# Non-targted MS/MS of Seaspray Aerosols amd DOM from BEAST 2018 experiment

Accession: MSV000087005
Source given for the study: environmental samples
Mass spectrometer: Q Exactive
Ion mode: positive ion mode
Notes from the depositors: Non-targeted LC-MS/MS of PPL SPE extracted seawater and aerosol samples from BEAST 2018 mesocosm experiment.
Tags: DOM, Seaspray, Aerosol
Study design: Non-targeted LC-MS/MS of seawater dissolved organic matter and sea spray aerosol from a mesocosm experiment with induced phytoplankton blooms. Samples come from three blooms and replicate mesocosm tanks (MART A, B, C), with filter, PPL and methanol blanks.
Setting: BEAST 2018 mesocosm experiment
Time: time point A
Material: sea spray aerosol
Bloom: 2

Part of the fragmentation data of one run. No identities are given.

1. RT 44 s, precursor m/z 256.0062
	80.9476 : 5
	115.0554 : 16
	133.0659 : 4
	136.9668 : 5
	154.9768 : 79
	159.0816 : 7
	172.9875 : 100
	196.0034 : 5
	203.1072 : 6
	214.9799 : 80
	221.1168 : 6
	232.9906 : 84
	238.1217 : 19
	238.1429 : 5
	241.1083 : 15
	256.0068 : 11

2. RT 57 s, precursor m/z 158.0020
	78.9967 : 7
	84.9593 : 7
	97.0070 : 35
	106.9913 : 39
	125.0018 : 100
	148.0175 : 5

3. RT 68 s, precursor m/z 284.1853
	115.0555 : 19
	152.0560 : 22
	159.0809 : 10
	203.1071 : 17
	221.1178 : 15
	226.1425 : 100
	284.1837 : 52

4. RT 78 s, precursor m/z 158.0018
	78.9967 : 7
	97.0070 : 36
	106.9913 : 42
	117.0377 : 7
	125.0018 : 100
	126.0430 : 41
	148.0175 : 5

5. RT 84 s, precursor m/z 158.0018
	78.9967 : 6
	97.0070 : 36
	104.0300 : 5
	106.9912 : 41
	111.9677 : 4
	113.0351 : 6
	117.0377 : 11
	125.0017 : 100
	126.0429 : 57
	148.0175 : 5

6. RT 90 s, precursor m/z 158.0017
	78.9967 : 6
	97.0070 : 35
	104.0299 : 7
	106.9912 : 38
	111.9675 : 5
	113.0351 : 9
	117.0376 : 15
	125.0017 : 100
	126.0429 : 77
	148.0175 : 6

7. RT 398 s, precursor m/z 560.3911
	246.2201 : 13
	264.2304 : 35
	524.3539 : 14
	542.3642 : 100

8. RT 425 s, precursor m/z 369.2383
	103.0746 : 8
	273.6989 : 21
	287.6964 : 7
	295.6937 : 9
	304.6989 : 100
	305.2004 : 14
	309.6910 : 17
	318.6963 : 27
	319.1980 : 4

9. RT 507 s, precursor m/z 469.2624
	101.0591 : 4
	104.9998 : 50
	123.0102 : 100
	159.0642 : 8
	235.1343 : 5
	311.0718 : 20
	409.1073 : 6

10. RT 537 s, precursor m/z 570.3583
	87.0425 : 27
	88.0459 : 6
	355.2442 : 4
	383.2381 : 4
	423.2681 : 5
	450.2606 : 19
	451.2641 : 97
	468.2715 : 19
	469.2748 : 100
	552.3495 : 21

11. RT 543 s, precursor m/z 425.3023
	81.0695 : 91
	83.0851 : 50
	93.0693 : 54
	95.0848 : 100
	105.0691 : 42
	107.0848 : 80
	109.1004 : 85
	111.0796 : 37
	119.0846 : 54
	121.1003 : 82
	123.1159 : 69
	133.1002 : 53
	145.1002 : 51
	147.1157 : 44
	157.1004 : 41
	159.1159 : 52
	407.2903 : 55
	425.2988 : 77

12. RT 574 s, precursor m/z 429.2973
	81.0695 : 85
	93.0693 : 57
	95.0849 : 85
	105.0692 : 47
	107.0848 : 80
	109.1005 : 100
	119.0847 : 53
	121.1004 : 66
	123.1158 : 58
	133.1003 : 51
	135.1159 : 47
	145.1002 : 51
	147.1159 : 50
	159.1159 : 55
	173.0950 : 42
	393.2740 : 49
	411.2867 : 61
	429.3029 : 76

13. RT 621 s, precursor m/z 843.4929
	146.9808 : 14
	221.0535 : 5
	321.1417 : 17
	333.1282 : 5
	421.2300 : 100
	445.2532 : 85

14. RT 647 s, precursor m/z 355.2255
	130.9764 : 9
	184.0881 : 3
	243.1009 : 67
	355.2260 : 100

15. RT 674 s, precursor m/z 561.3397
	303.1761 : 21
	357.2227 : 55
	561.3375 : 100

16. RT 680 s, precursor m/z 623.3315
	119.0152 : 9
	146.9808 : 40
	203.0428 : 9
	221.0539 : 16
	265.0792 : 10
	321.1418 : 80
	325.1788 : 3
	327.0759 : 5
	365.1688 : 6
	419.2144 : 9
	454.2155 : 4
	547.3716 : 5
	580.3572 : 9
	623.3365 : 100

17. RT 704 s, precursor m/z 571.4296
	142.9382 : 4
	367.1940 : 5
	499.3339 : 11
	514.3566 : 6
	515.3673 : 94
	571.4330 : 100

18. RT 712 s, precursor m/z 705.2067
	91.0568 : 100
	167.0544 : 21
	223.0629 : 31
	285.0077 : 27
	286.0089 : 21
	299.0608 : 36
	300.0618 : 23
	327.0754 : 43
	355.0688 : 30
	356.0685 : 42
	357.0667 : 46
	358.0672 : 30
	360.0262 : 24
	361.0243 : 38
	362.0245 : 22
	432.0867 : 23
	453.2161 : 26
	579.3539 : 29

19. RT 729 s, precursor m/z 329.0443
	136.9635 : 58
	216.9198 : 15
	249.0880 : 100
	329.0445 : 76

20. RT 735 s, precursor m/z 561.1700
	104.9919 : 5
	142.9376 : 100
	339.1906 : 12
	357.1450 : 62
	361.1727 : 31
	399.2119 : 14
	425.1304 : 15
	441.1289 : 28
	473.3216 : 4
	501.1504 : 6
	561.1717 : 19

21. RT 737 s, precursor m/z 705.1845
	85.1009 : 4
	91.0568 : 4
	224.0638 : 1
	327.0759 : 23
	336.3658 : 2
	357.0668 : 2
	357.1442 : 2
	358.0681 : 2
	365.1807 : 3
	371.1606 : 4
	418.0958 : 2
	434.7815 : 2
	453.2159 : 10
	465.3832 : 1
	479.2759 : 2
	550.7974 : 1
	579.3562 : 16
	705.1857 : 100

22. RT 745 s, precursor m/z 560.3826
	85.1008 : 9
	265.0608 : 84
	391.2008 : 50
	517.3409 : 100

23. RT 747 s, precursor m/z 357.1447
	159.0642 : 23
	237.0718 : 10
	275.1111 : 5
	297.0926 : 100
	297.1649 : 5
	316.1033 : 8
	327.1760 : 29
	357.1458 : 69

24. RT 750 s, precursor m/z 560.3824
	85.1007 : 11
	265.0607 : 72
	391.2007 : 49
	517.3408 : 100

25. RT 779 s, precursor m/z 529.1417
	142.9376 : 7
	284.2096 : 12
	307.1987 : 49
	319.1983 : 11
	325.2097 : 6
	337.2095 : 42
	351.1880 : 12
	355.2197 : 16
	363.1871 : 20
	381.1989 : 100
	387.1552 : 28
	399.1545 : 20
	417.1654 : 84
	461.1551 : 96

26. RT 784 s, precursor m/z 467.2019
	124.9366 : 2
	198.9634 : 31
	218.9775 : 4
	242.9531 : 14
	311.0879 : 20
	331.1023 : 16
	353.0765 : 2
	355.0778 : 36
	357.1455 : 4
	358.1481 : 21
	385.1768 : 11
	399.1527 : 30
	399.1936 : 4
	467.2020 : 100

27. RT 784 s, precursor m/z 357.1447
	90.9761 : 100
	220.9332 : 71
	288.9201 : 32
	297.0925 : 16
	316.1113 : 4
	357.1453 : 41

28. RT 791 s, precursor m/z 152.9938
	79.9961 : 7
	88.0037 : 16
	88.9518 : 15
	89.0014 : 100
	97.0089 : 6
	98.0066 : 48
	100.0136 : 24
	101.0106 : 16
	111.0195 : 7
	111.9676 : 66
	112.0172 : 63
	115.9634 : 6
	117.9587 : 28
	118.9668 : 5
	129.9781 : 31
	135.9693 : 15
	140.9745 : 11
	152.9940 : 7

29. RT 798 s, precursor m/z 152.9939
	79.9959 : 5
	88.0037 : 17
	88.9519 : 22
	89.0014 : 100
	97.0089 : 7
	98.0066 : 53
	100.0137 : 24
	101.0107 : 16
	106.9622 : 7
	111.9676 : 90
	112.0172 : 54
	115.9633 : 6
	117.9587 : 25
	118.9668 : 6
	129.9781 : 49
	135.9691 : 16
	140.9744 : 11
	152.9941 : 10
